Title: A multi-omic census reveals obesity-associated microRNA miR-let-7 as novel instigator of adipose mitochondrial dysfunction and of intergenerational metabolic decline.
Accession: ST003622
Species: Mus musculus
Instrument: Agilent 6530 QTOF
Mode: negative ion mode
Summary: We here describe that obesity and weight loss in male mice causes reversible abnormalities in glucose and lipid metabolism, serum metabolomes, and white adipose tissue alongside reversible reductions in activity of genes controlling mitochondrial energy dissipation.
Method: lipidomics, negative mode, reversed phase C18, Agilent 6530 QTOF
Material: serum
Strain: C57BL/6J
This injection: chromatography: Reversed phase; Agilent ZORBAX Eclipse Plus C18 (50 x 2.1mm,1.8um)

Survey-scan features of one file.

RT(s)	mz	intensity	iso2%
226	333.276	2.5e3	-
226	533.304	1.6e3	-
226	283.034	1.5e3	-
226	253.029	1.4e3	-
226	223.135	1.6e3	-
226	320.997	1.1e3	-
227	401.133	1.2e3	-
227	340.121	1.2e3	-
227	241.214	1.5e3	-
227	583.400	1.3e3	-
228	227.127	2.1e3	-
228	794.561	1.3e3	-
228	855.503	1.9e3	-
229	421.155	2.8e3	-
229	239.095	2.6e3	-
229	283.030	1.2e3	-
229	715.035	1.2e3	-
229	171.097	1.2e3	-
229	778.516	1.8e3	-
229	792.575	1.4e3	-
229	727.507	1.1e3	-
230	225.007	1.7e3	-
230	423.137	1.5e3	-
230	730.557	1.2e3	-
232	233.027	1.7e3	-
232	305.218	1.7e3	-
232	340.125	1.2e3	-
232	325.309	1.1e3	-
232	389.290	2.4e3	-
232	555.286	2.4e3	-
232	253.031	1.2e3	-
232	856.513	1.2e3	-
233	520.908	1.3e3	-
233	637.293	1.3e3	-
234	831.502	1.4e3	-
234	602.467	1.2e3	-
235	807.502	2.4e3	23
235	633.032	1.7e3	-
235	305.212	1.6e3	-
235	685.392	1.3e3	-
235	202.032	1.2e3	-
235	253.029	1.1e3	-
236	714.501	2.8e3	-
236	421.157	2.5e3	-
236	606.363	1.6e3	-
236	657.359	1.3e3	-
237	762.504	1.9e3	-
237	101.002	1.8e3	-
237	817.503	1.1e3	-
237	225.003	1.6e3	-
237	383.316	1.1e3	-
238	224.024	2.6e3	-
238	359.293	1.9e3	-
238	709.019	1.9e3	-
239	738.505	2.5e3	27
239	703.001	1.4e3	-
239	874.586	2.2e3	-
239	234.974	1.1e3	-
240	219.003	1.3e3	-
240	791.020	1.1e3	-
240	422.135	1.9e3	-
240	456.994	1.5e3	-
240	455.011	1.1e3	-
241	551.030	2.7e3	-
241	358.996	1.2e3	-
242	373.008	2.0e3	-
242	209.002	1.3e3	-
243	627.015	2.8e3	-
243	217.120	1.9e3	-
243	291.199	1.5e3	-
243	763.554	1.4e3	-
243	655.422	2.1e3	-
243	311.169	1.2e3	-
243	739.509	1.1e3	-
243	226.979	1.1e3	-
244	358.991	1.2e3	-
244	475.213	1.2e3	-
244	761.554	2.5e3	-
244	101.002	1.9e3	-
244	762.546	1.4e3	-
244	363.247	1.3e3	-
244	300.007	1.2e3	-
245	666.470	2.5e3	-
245	377.095	1.1e3	-
245	740.520	2.4e3	-
245	197.050	1.6e3	-
246	1081.698	1.4e3	-
246	379.279	1.3e3	-
246	616.476	1.3e3	-
246	997.526	2.1e3	-
246	1079.524	1.2e3	-
246	719.485	1.2e3	-
247	764.526	3.0e3	-
247	401.132	1.6e3	-
247	195.083	1.4e3	-
247	403.120	1.3e3	-
247	325.181	1.3e3	-
247	335.292	2.7e3	-
247	158.934	1.2e3	-
247	171.095	1.1e3	-
